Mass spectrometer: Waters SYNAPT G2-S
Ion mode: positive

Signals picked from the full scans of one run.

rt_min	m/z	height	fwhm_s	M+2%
4.13	579.2894	3.8e3	26	-
4.13	388.2056	3.4e3	30	-
4.13	136.0761	2.2e3	47	-
4.13	517.7390	2.0e3	21	-
4.13	539.7200	1.8e3	21	-
4.13	383.2268	1.6e3	37	-
4.13	456.2531	1.5e3	21	-
4.13	520.2673	1.4e3	33	-
4.13	503.2475	1.0e3	24	-
4.13	214.9167	9.8e2	38	-
4.13	286.1758	9.0e2	33	-
4.13	585.2770	8.6e2	24	-
4.13	300.1908	7.6e2	17	-
4.19	302.1950	9.2e3	29	-
4.19	185.0979	7.8e3	22	-
4.19	186.1055	6.5e3	17	-
4.19	520.9323	4.8e3	21	-
4.19	230.0949	4.0e3	35	-
4.19	173.0801	3.5e3	14	-
4.19	434.4674	2.8e3	43	-
4.19	407.1585	2.6e3	29	-
4.19	493.0175	1.8e3	51	-
4.19	382.7267	1.8e3	21	-
4.19	211.1433	1.6e3	29	-
4.19	288.2020	1.4e3	93	-
4.19	510.2618	1.2e3	50	-
4.19	343.1973	1.0e3	24	-
4.19	141.9588	8.6e2	47	-
4.19	417.2377	8.2e2	33	-
4.19	504.2389	7.1e2	34	-
4.19	572.9834	6.9e2	24	-
4.28	420.0392	4.0e3	59	-
4.28	412.5568	2.6e3	59	-
4.28	616.3111	2.2e3	29	-
4.28	431.5314	1.2e3	42	-
4.28	414.7302	9.5e2	21	-
4.28	381.2107	9.1e2	43	-
4.34	543.2841	3.5e3	30	-
4.34	439.5161	1.5e3	38	-
4.34	812.6173	1.4e3	26	-
4.34	490.9108	1.3e3	17	-
4.34	442.2311	1.2e3	34	-
4.34	363.1989	1.0e3	38	-
4.34	517.2649	9.5e2	42	-
4.42	243.0438	8.4e3	16	-
4.42	475.1244	5.5e3	75	-
4.42	117.0702	4.0e3	12	-
4.42	846.0912	3.9e3	38	-
4.42	842.0794	1.9e3	38	-
4.42	425.2413	1.8e3	33	-
4.42	166.0865	1.8e3	54	-
4.42	545.2698	1.3e3	47	-
4.48	533.2773	4.3e3	21	-
4.48	603.7847	3.5e3	26	-
4.48	330.2012	2.1e3	21	-
4.48	823.6043	1.8e3	17	-
4.48	439.0129	1.4e3	38	-
4.48	504.2622	1.4e3	47	-
4.48	446.2326	1.2e3	59	-
4.48	495.2589	1.2e3	76	-
4.48	671.0439	8.2e2	42	-
4.54	412.0132	7.2e3	16	-
4.54	461.0809	5.3e3	51	-
4.54	477.0458	2.9e3	54	-
4.54	315.1081	2.0e3	59	-
4.54	605.2804	1.3e3	30	-
4.54	359.1306	1.3e3	26	-
4.54	643.3216	1.2e3	35	-
4.54	511.2502	9.8e2	26	-
4.63	639.2004	5.8e3	17	-
4.63	457.1095	5.1e3	38	-
4.63	309.1553	4.5e3	21	-
4.63	271.1157	4.3e3	17	-
4.63	479.0915	3.8e3	35	-
4.63	564.2905	2.5e3	30	-
4.63	474.4981	2.2e3	16	-
4.63	235.0590	1.9e3	46	-
4.63	653.3180	1.1e3	43	-
4.63	285.0974	1.1e3	43	-
4.63	458.2587	1.1e3	38	-
4.69	626.3361	5.0e3	14	-
4.69	346.8812	4.8e3	17	-
4.69	478.7826	2.7e3	17	-
4.69	608.3027	2.2e3	30	-
4.69	642.3017	1.7e3	54	-
4.69	502.2701	1.1e3	22	-
4.77	279.0924	8.8e3	512	-
4.77	276.1798	8.2e3	21	-
4.77	579.2871	5.1e3	30	-
4.77	521.2642	4.4e3	21	-
4.77	434.7176	3.2e3	38	-
4.77	632.8079	3.0e3	21	-
4.77	430.2151	2.3e3	26	-
4.77	643.8003	1.3e3	26	-
4.83	510.6069	4.5e3	25	-
4.83	191.9399	1.9e3	216	-
4.83	444.2413	1.6e3	47	-
4.83	350.1007	1.4e3	59	-
4.83	415.2209	1.4e3	38	-
4.83	644.2920	1.2e3	26	-
4.83	394.2146	1.1e3	46	-
4.91	383.2075	5.7e3	21	-
4.91	530.6132	5.1e3	33	-
4.91	568.2896	4.1e3	33	-
4.91	567.3089	3.7e3	21	-
4.91	460.2537	3.6e3	38	-
4.91	537.2709	2.4e3	68	-
4.91	589.2937	1.7e3	30	-
4.91	143.1175	1.0e3	26	-
4.98	610.8213	3.3e3	16	-
4.98	273.1176	2.5e3	25	-
4.98	504.2728	2.1e3	30	-
4.98	536.2694	1.9e3	63	-
4.98	453.1422	1.8e3	59	-
4.98	614.2999	1.8e3	68	-
4.98	558.2576	1.3e3	21	-
4.98	275.0685	1.3e3	26	-
4.98	564.2762	1.2e3	37	-
4.98	412.2192	1.1e3	25	-
5.04	423.2565	7.7e3	12	-
5.04	464.7734	7.3e3	16	-
5.04	640.2547	5.7e3	21	-
5.04	637.3268	5.5e3	30	-
5.04	451.2326	3.0e3	56	-
5.04	646.3016	2.3e3	46	-
5.04	408.2326	1.9e3	38	-
5.04	670.3026	1.8e3	43	-
5.04	466.2396	1.8e3	42	-
5.04	526.2595	1.3e3	26	-
5.04	476.1263	1.3e3	16	-
5.12	472.2676	8.5e3	12	-
5.12	519.1121	5.5e3	63	-
5.12	646.3276	3.8e3	35	-
5.12	657.3211	3.1e3	16	-
5.12	605.3005	2.4e3	43	-
5.12	597.2940	2.0e3	119	-
5.12	668.3108	1.9e3	30	-
5.12	505.2498	1.7e3	30	-
5.12	554.2741	1.6e3	21	-
5.12	618.3115	1.6e3	38	-
5.12	487.2622	1.3e3	26	-
5.12	781.3575	1.2e3	35	-
5.12	459.2496	1.1e3	25	-
5.12	644.3026	1.1e3	30	-
5.18	626.3078	8.0e3	25	-
5.18	535.2674	2.8e3	22	-
5.18	490.7466	2.4e3	47	-
5.18	589.7979	2.1e3	25	-
5.18	562.2819	1.9e3	47	-
5.18	617.2861	1.8e3	54	-
5.18	547.2689	1.2e3	68	-
5.27	564.7844	2.5e3	26	-
5.27	553.7921	2.1e3	25	-
5.27	586.2602	1.8e3	30	-
5.27	492.2404	1.6e3	68	-
5.27	471.2527	1.6e3	51	-
5.27	609.2818	1.6e3	33	-
5.27	611.2840	1.5e3	25	-
5.27	550.2679	1.2e3	33	-
5.33	571.3125	3.6e3	21	-
5.33	526.2679	2.5e3	51	-
5.33	593.2928	2.5e3	25	-
5.33	438.2325	2.2e3	38	-
5.33	594.2884	2.0e3	38	-
5.33	515.2671	1.7e3	63	-
5.33	640.3172	1.6e3	65	-
5.33	661.3020	1.5e3	46	-
5.33	539.2748	1.3e3	30	-
5.33	540.2669	1.2e3	33	-
5.41	622.8213	9.6e3	21	-
5.41	658.8341	9.3e3	51	-
5.41	428.0342	6.7e3	43	-
5.41	490.2600	4.2e3	43	-
5.41	498.2584	4.0e3	16	-
5.41	516.0862	2.9e3	35	-
5.41	129.1026	2.4e3	232	-
5.41	383.2265	2.2e3	21	-
5.41	624.3081	1.8e3	67	-
5.41	523.5670	1.7e3	30	-
5.41	608.9554	1.6e3	25	-
5.41	213.1227	1.6e3	67	-
5.41	637.3095	1.5e3	46	-
5.47	497.1127	9.7e3	38	-
5.47	508.1026	7.4e3	35	-
5.47	465.2521	4.2e3	21	-
5.47	601.3283	3.8e3	35	-
5.47	463.2339	3.7e3	35	-
5.47	645.2961	3.2e3	30	-
5.47	529.2627	3.0e3	42	-
5.47	519.0935	2.4e3	26	-
5.47	582.8152	2.1e3	30	-
5.47	680.3256	2.1e3	115	-
5.47	552.2784	2.1e3	47	-
5.47	619.1019	1.8e3	21	-
5.47	559.2781	1.6e3	35	-
5.47	435.2245	1.1e3	25	-
5.53	246.1232	6.4e3	12	-
5.53	530.7705	5.2e3	26	-
5.53	590.2958	4.4e3	30	-
5.53	640.3270	3.0e3	63	-
5.53	524.0717	2.9e3	25	-
5.53	582.2908	2.7e3	54	-
5.53	521.2702	2.7e3	60	-
5.53	437.2443	2.1e3	35	-
5.53	550.2833	2.0e3	55	-
5.53	573.2959	1.5e3	42	-
5.53	450.2423	1.5e3	30	-
5.53	508.2700	1.3e3	56	-
5.62	541.2628	8.6e3	14	-
5.62	465.2767	8.2e3	12	-
5.62	582.2989	6.4e3	43	-
5.62	562.2865	4.2e3	26	-
5.62	379.1931	3.7e3	51	-
5.62	575.2677	2.9e3	33	-
5.62	573.2781	2.1e3	42	-
5.62	600.2892	2.0e3	68	-
5.62	604.2827	1.6e3	65	-
5.62	647.2921	1.5e3	33	-
5.68	511.5154	6.2e3	30	-
5.68	511.7688	5.2e3	38	-
5.68	603.6481	4.6e3	51	-
5.68	468.2791	3.3e3	43	-
5.68	567.2794	2.4e3	47	-
5.68	564.7734	2.2e3	33	-
5.68	754.3150	2.1e3	54	-
5.68	617.3158	2.1e3	30	-
5.68	632.2919	1.9e3	25	-
5.68	561.2738	1.9e3	25	-
5.68	480.2335	1.8e3	30	-
5.68	616.6500	1.6e3	42	-
5.68	771.3358	1.6e3	25	-
5.68	557.2850	1.5e3	60	-
5.68	490.2381	1.4e3	21	-
5.68	670.3136	1.3e3	42	-
5.76	514.1254	5.7e3	17	-
5.76	502.7565	5.3e3	30	-
5.76	540.2759	5.1e3	30	-
5.76	467.2534	2.4e3	54	-
5.76	546.2588	2.2e3	30	-
5.76	608.2911	1.7e3	47	-
5.76	634.3175	1.4e3	33	-
5.82	658.3480	6.2e3	43	-
5.82	603.4484	3.8e3	51	-
5.82	603.8487	2.1e3	47	-
5.82	591.2862	1.8e3	43	-
5.82	604.0507	1.6e3	33	-
5.82	604.2445	1.4e3	21	-
5.91	561.2830	6.4e3	25	-
5.91	839.0727	5.8e3	21	-
5.91	830.1228	5.0e3	26	-
5.91	824.1084	4.5e3	21	-
5.91	420.0388	2.6e3	56	-
5.91	648.3206	2.2e3	38	-
5.91	616.3063	1.4e3	60	-
5.91	646.2923	1.4e3	38	-
5.91	650.3165	1.4e3	26	-
5.91	476.2544	1.3e3	46	-
5.91	586.2753	1.3e3	26	-
5.91	523.2572	1.1e3	33	-
5.97	594.2544	4.5e3	17	-
5.97	681.3520	2.8e3	16	-
5.97	477.0459	2.3e3	56	-
5.97	412.5568	2.0e3	51	-
5.97	301.0740	1.9e3	267	-
5.97	603.2468	1.9e3	51	-
5.97	694.3246	1.9e3	60	-
5.97	556.2766	1.7e3	30	-
5.97	537.2782	1.5e3	56	-
5.97	100.9572	9.2e2	30	-
6.03	654.3363	9.1e3	16	-
6.03	471.2230	4.6e3	16	-
6.03	468.2383	1.9e3	81	-
6.03	544.2746	1.9e3	65	-
6.03	513.7574	1.8e3	46	-
6.03	357.2106	1.7e3	43	-
6.03	600.7819	1.3e3	17	-
6.03	606.2786	1.1e3	30	-
6.11	684.6721	8.3e3	12	-
6.11	483.2580	2.7e3	30	-
6.11	551.2677	2.7e3	72	-
6.11	512.7647	2.6e3	42	-
6.11	577.2711	2.0e3	73	-
6.11	643.3068	1.9e3	33	-
6.11	614.3107	1.5e3	47	-
6.11	585.2889	1.5e3	42	-
6.11	285.1211	1.4e3	33	-
6.11	605.2846	1.2e3	21	-
6.17	832.7465	7.4e3	25	-
6.17	582.2985	4.4e3	26	-
6.17	498.2665	3.9e3	38	-
6.17	740.3617	2.5e3	25	-
6.17	623.3112	1.8e3	51	-
6.17	564.2755	1.8e3	30	-
6.17	695.3395	1.4e3	26	-
6.17	675.3290	1.3e3	43	-
6.17	214.9170	1.1e3	38	-
6.26	586.2868	5.3e3	12	-
6.26	263.1382	5.2e3	51	-
6.26	572.8084	5.1e3	17	-
6.26	461.0813	4.0e3	51	-
6.26	529.2876	2.8e3	38	-
6.26	683.3156	2.5e3	33	-
6.26	208.9432	1.6e3	232	-
6.32	307.0792	7.1e3	56	-
6.32	590.2977	5.8e3	25	-
6.32	533.2832	3.8e3	17	-
6.32	658.3330	2.4e3	56	-
6.32	673.3210	1.7e3	26	-
6.32	631.3054	1.6e3	55	-
6.32	570.2960	1.4e3	26	-
6.32	592.2921	1.2e3	21	-
6.40	525.2669	4.4e3	65	-
6.40	599.2791	2.0e3	89	-
6.40	137.9876	2.0e3	268	-
6.40	665.3343	1.9e3	26	-
6.40	625.3126	1.8e3	25	-
6.40	531.2797	1.4e3	30	-
6.40	801.3705	1.3e3	30	-
6.46	728.3727	5.4e3	25	-
6.46	147.0767	2.9e3	77	-
6.46	839.0605	2.5e3	30	-
6.46	775.0504	2.5e3	16	-
6.46	760.7300	2.0e3	26	-
6.46	582.2857	2.0e3	35	-
6.46	759.7732	1.9e3	39	-
6.46	833.4019	1.2e3	42	-
6.53	215.1249	6.0e3	30	-
6.53	303.1076	5.4e3	51	-
6.53	423.2186	4.7e3	42	-
6.53	840.0761	4.5e3	56	-
6.53	631.8081	3.0e3	42	-
6.53	581.2906	2.4e3	30	-
6.53	621.3055	2.1e3	17	-
6.53	488.2550	2.1e3	47	-
6.53	715.3387	2.0e3	55	-
6.53	248.0860	1.6e3	16	-
6.53	635.3137	1.6e3	25	-
6.53	650.8210	1.5e3	35	-
6.61	774.3838	4.3e3	12	-
6.61	788.8830	3.4e3	30	-
6.61	598.2882	2.4e3	63	-
6.61	523.2752	2.0e3	68	-
6.61	752.3576	1.7e3	39	-
6.61	636.2984	1.6e3	60	-
6.61	691.3302	1.6e3	30	-
6.61	741.3561	1.2e3	60	-
6.67	760.0628	6.2e3	30	-
6.67	516.7645	4.8e3	17	-
6.67	781.7139	4.7e3	26	-
6.67	609.2922	3.3e3	25	-
6.67	637.3070	2.6e3	63	-
6.67	702.3202	2.4e3	35	-
6.67	723.3512	2.3e3	84	-
6.67	580.3089	2.3e3	30	-
6.67	592.2760	2.0e3	60	-
6.67	595.2977	2.0e3	21	-
6.67	639.2967	1.8e3	51	-
6.67	810.1496	1.7e3	51	-
6.67	762.3476	1.3e3	30	-
6.75	581.2822	8.3e3	17	-
6.75	528.2612	4.6e3	35	-
6.75	661.3254	3.0e3	52	-
6.75	744.3634	2.8e3	21	-
6.75	676.3313	2.0e3	42	-
6.75	545.2793	2.0e3	44	-
6.75	662.3189	1.8e3	44	-
6.75	462.2464	1.8e3	55	-
6.75	527.2606	1.7e3	30	-
6.75	800.3719	1.5e3	51	-
6.75	511.2722	1.4e3	55	-
6.75	844.3888	1.4e3	33	-
6.82	653.2828	3.2e3	39	-
6.82	583.2899	3.0e3	42	-
6.82	694.3429	2.7e3	68	-
6.82	586.7888	2.4e3	42	-
6.82	649.3218	2.2e3	56	-
6.82	615.3071	2.2e3	114	-
6.82	195.9117	2.1e3	267	-
6.82	526.2617	1.6e3	26	-
6.90	573.0313	6.2e3	21	-
6.90	573.2831	6.0e3	30	-
6.90	112.9561	4.3e3	364	-
6.90	645.3149	2.5e3	136	-
6.90	829.4086	1.9e3	39	-
6.90	666.3071	1.5e3	47	-
6.90	805.3954	1.5e3	30	-
6.90	701.3148	1.5e3	30	-
6.96	663.0503	9.4e3	21	-
6.96	773.3918	9.3e3	35	-
6.96	630.5201	4.8e3	17	-
6.96	662.7623	4.6e3	16	-
6.96	773.8923	4.0e3	34	-
6.96	699.3486	2.9e3	44	-
6.96	788.6533	2.6e3	21	-
6.96	592.3001	2.6e3	25	-
6.96	720.3460	2.2e3	39	-
6.96	552.2780	2.1e3	65	-
6.96	783.3785	2.1e3	25	-
6.96	568.3044	1.9e3	56	-
6.96	709.3435	1.7e3	39	-
